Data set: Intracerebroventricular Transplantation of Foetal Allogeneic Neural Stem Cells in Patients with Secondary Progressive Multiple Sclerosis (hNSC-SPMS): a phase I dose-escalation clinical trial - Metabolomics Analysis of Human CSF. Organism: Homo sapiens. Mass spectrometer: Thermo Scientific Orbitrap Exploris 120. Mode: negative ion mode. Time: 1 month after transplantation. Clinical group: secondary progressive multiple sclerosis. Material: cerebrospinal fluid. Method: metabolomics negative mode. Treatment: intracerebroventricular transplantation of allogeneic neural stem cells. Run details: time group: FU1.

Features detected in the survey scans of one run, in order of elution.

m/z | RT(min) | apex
313.0421 | 1.97 | 7.7e4
305.2156 | 1.98 | 6.7e5
310.7333 | 1.98 | 9.8e4
277.1808 | 1.98 | 9.1e4
156.0666 | 1.98 | 8.9e4
223.7983 | 1.98 | 1.3e6
123.9021 | 1.98 | 5.8e5
382.0678 | 1.98 | 4.1e5
253.0753 | 1.98 | 1.8e5
238.0980 | 1.98 | 1.1e5
337.1844 | 1.98 | 1.0e5
105.9549 | 1.98 | 8.1e4
332.1740 | 1.98 | 8.1e4
307.1550 | 1.98 | 7.2e4
212.8347 | 1.99 | 2.4e5
129.0921 | 1.99 | 1.7e5
312.7311 | 1.99 | 1.4e5
227.1652 | 1.99 | 1.3e5
236.8792 | 1.99 | 9.7e4
238.8775 | 1.99 | 8.2e4
162.1037 | 1.99 | 7.8e4
641.0907 | 1.99 | 6.8e4
271.1915 | 1.99 | 6.4e4
190.0510 | 1.99 | 6.4e4
221.8005 | 1.99 | 1.1e6
150.0019 | 1.99 | 4.6e5
407.1872 | 1.99 | 3.4e5
214.8329 | 1.99 | 2.7e5
383.1428 | 1.99 | 2.4e5
125.9004 | 1.99 | 2.3e5
149.9447 | 1.99 | 2.0e5
227.7935 | 1.99 | 1.8e5
383.0444 | 1.99 | 1.3e5
239.0233 | 1.99 | 1.2e5
397.2266 | 2.00 | 1.2e6
421.2265 | 2.00 | 7.7e5
225.7958 | 2.00 | 6.8e5
199.1340 | 2.00 | 6.7e5
257.1758 | 2.00 | 4.5e5
147.9465 | 2.00 | 4.2e5
314.7289 | 2.00 | 1.1e5
219.0877 | 2.00 | 6.6e4
75.0088 | 2.00 | 6.5e4
323.1900 | 2.00 | 3.0e5
805.3807 | 2.00 | 1.5e5
103.9567 | 2.00 | 1.4e5
127.8973 | 2.00 | 1.2e5
269.1760 | 2.00 | 1.1e5
819.7197 | 2.00 | 8.3e4
223.0203 | 2.00 | 8.2e4
353.0137 | 2.01 | 1.3e6
161.0458 | 2.01 | 7.2e5
318.0361 | 2.01 | 6.8e5
178.0768 | 2.01 | 6.2e5
355.0106 | 2.01 | 6.1e5
275.1141 | 2.01 | 5.4e5
261.0984 | 2.01 | 4.8e5
319.0339 | 2.01 | 4.3e5
415.2339 | 2.01 | 2.8e5
380.0327 | 2.01 | 2.4e5
364.0414 | 2.01 | 2.3e5
365.0394 | 2.01 | 1.7e5
723.0212 | 2.01 | 1.5e5
820.6067 | 2.01 | 9.3e4
431.0321 | 2.01 | 8.9e4
172.9579 | 2.01 | 6.2e4
321.1196 | 2.01 | 2.7e5
354.0126 | 2.01 | 2.0e5
722.3524 | 2.01 | 1.7e5
211.1339 | 2.01 | 1.2e5
226.9869 | 2.01 | 9.9e4
261.0804 | 2.01 | 9.3e4
371.0840 | 2.01 | 8.0e4
761.5812 | 2.01 | 6.6e4
301.0058 | 2.01 | 1.3e6
708.3487 | 2.01 | 8.6e5
409.2361 | 2.01 | 3.3e5
403.1970 | 2.01 | 3.0e5
302.0051 | 2.01 | 2.6e5
313.0422 | 2.01 | 1.9e5
389.1816 | 2.01 | 1.2e5
111.0452 | 2.01 | 9.5e4
282.9949 | 2.01 | 9.2e4
219.1027 | 2.01 | 6.9e4
241.1081 | 2.01 | 6.8e4
329.2883 | 2.02 | 3.2e5
445.2961 | 2.02 | 3.0e5
397.1585 | 2.02 | 1.8e5
421.2029 | 2.02 | 1.7e5
291.1602 | 2.02 | 1.4e5
479.1177 | 2.02 | 1.1e5
158.9105 | 2.02 | 8.0e4
357.1919 | 2.02 | 7.3e4
237.0440 | 2.02 | 6.1e5
309.1706 | 2.02 | 5.3e5
307.1946 | 2.02 | 5.2e5
335.1173 | 2.02 | 3.7e5
358.9934 | 2.02 | 1.2e5
420.1520 | 2.02 | 1.1e5
228.9905 | 2.02 | 9.4e4
337.2056 | 2.03 | 1.1e6
207.1058 | 2.03 | 8.2e5
300.0257 | 2.03 | 6.4e5
316.0745 | 2.03 | 5.3e5
335.1352 | 2.03 | 3.1e5
302.0592 | 2.03 | 3.1e5
277.1296 | 2.03 | 2.9e5
285.1708 | 2.03 | 2.7e5
311.1173 | 2.03 | 2.5e5
167.0201 | 2.03 | 2.4e5
435.2515 | 2.03 | 2.1e5
291.0312 | 2.03 | 1.9e5
368.2188 | 2.03 | 9.3e4
449.0432 | 2.03 | 8.4e4
277.1446 | 2.03 | 6.1e5
270.2075 | 2.03 | 6.0e5
433.0121 | 2.03 | 2.1e5
303.0570 | 2.03 | 2.0e5
391.0557 | 2.03 | 1.7e5
227.0219 | 2.03 | 1.4e5
152.0354 | 2.03 | 1.3e5
269.0339 | 2.03 | 1.2e5
171.8318 | 2.03 | 1.1e5
426.1870 | 2.03 | 7.8e4
85.0295 | 2.03 | 6.4e4
122.9513 | 2.03 | 6.2e4
427.0324 | 2.04 | 4.6e5
158.0612 | 2.04 | 2.3e5
366.1677 | 2.04 | 2.3e5
175.0764 | 2.04 | 2.2e5
138.8602 | 2.04 | 1.2e5
655.1593 | 2.04 | 9.0e4
342.1776 | 2.04 | 8.1e4
226.8013 | 2.04 | 7.8e4
417.2106 | 2.04 | 7.0e5
367.2618 | 2.04 | 4.2e5
352.2016 | 2.04 | 1.6e5
454.0515 | 2.04 | 1.1e5
744.1400 | 2.04 | 9.7e4
251.1140 | 2.04 | 7.2e4
163.0765 | 2.05 | 1.1e6
270.0785 | 2.05 | 3.6e5
136.9669 | 2.05 | 1.6e5
243.1601 | 2.05 | 1.3e5
191.0714 | 2.05 | 1.1e5
171.1391 | 2.05 | 9.5e4
405.2674 | 2.05 | 7.0e4
444.1981 | 2.05 | 6.8e4
275.1141 | 2.05 | 1.1e6
215.1653 | 2.05 | 9.7e5
321.2106 | 2.05 | 5.8e5
429.1801 | 2.05 | 3.5e5
227.1653 | 2.05 | 2.7e5
182.9549 | 2.05 | 2.3e5
256.0541 | 2.05 | 1.9e5
283.0495 | 2.05 | 1.9e5
411.0012 | 2.05 | 1.3e5
276.1134 | 2.05 | 1.1e5
241.0025 | 2.05 | 8.8e4
138.9651 | 2.05 | 8.2e4
330.2918 | 2.05 | 8.0e4
293.1797 | 2.05 | 6.8e4
136.8632 | 2.05 | 5.9e5
357.0137 | 2.05 | 5.3e5
80.9168 | 2.05 | 4.6e5
335.1174 | 2.05 | 3.4e5
226.0248 | 2.05 | 3.4e5
593.1223 | 2.05 | 1.3e5
397.0607 | 2.05 | 1.2e5
239.0233 | 2.05 | 1.2e5
359.0107 | 2.05 | 1.0e5
431.2275 | 2.05 | 1.0e5
158.9103 | 2.05 | 9.3e4
372.1398 | 2.05 | 7.4e4
129.9759 | 2.05 | 7.3e4
844.6625 | 2.05 | 7.0e4
180.9568 | 2.06 | 4.7e5
247.8430 | 2.06 | 4.2e5
167.8367 | 2.06 | 4.2e5
119.9470 | 2.06 | 1.9e5
118.9269 | 2.06 | 1.6e5
329.2334 | 2.06 | 1.3e5
136.8619 | 2.06 | 1.3e5
171.8315 | 2.06 | 1.3e5
306.0309 | 2.06 | 1.2e5
112.9881 | 2.06 | 1.0e5
417.2679 | 2.06 | 1.0e5
191.1077 | 2.06 | 7.1e4
305.0314 | 2.06 | 8.3e5
291.0159 | 2.06 | 7.7e5
352.0332 | 2.06 | 6.8e5
487.2550 | 2.06 | 6.3e5
631.1228 | 2.06 | 5.9e5
489.2778 | 2.06 | 5.8e5
463.2104 | 2.06 | 5.1e5
473.2394 | 2.06 | 2.5e5
177.0557 | 2.06 | 2.4e5
355.0282 | 2.06 | 1.9e5
418.3256 | 2.06 | 1.7e5
387.2864 | 2.06 | 1.6e5
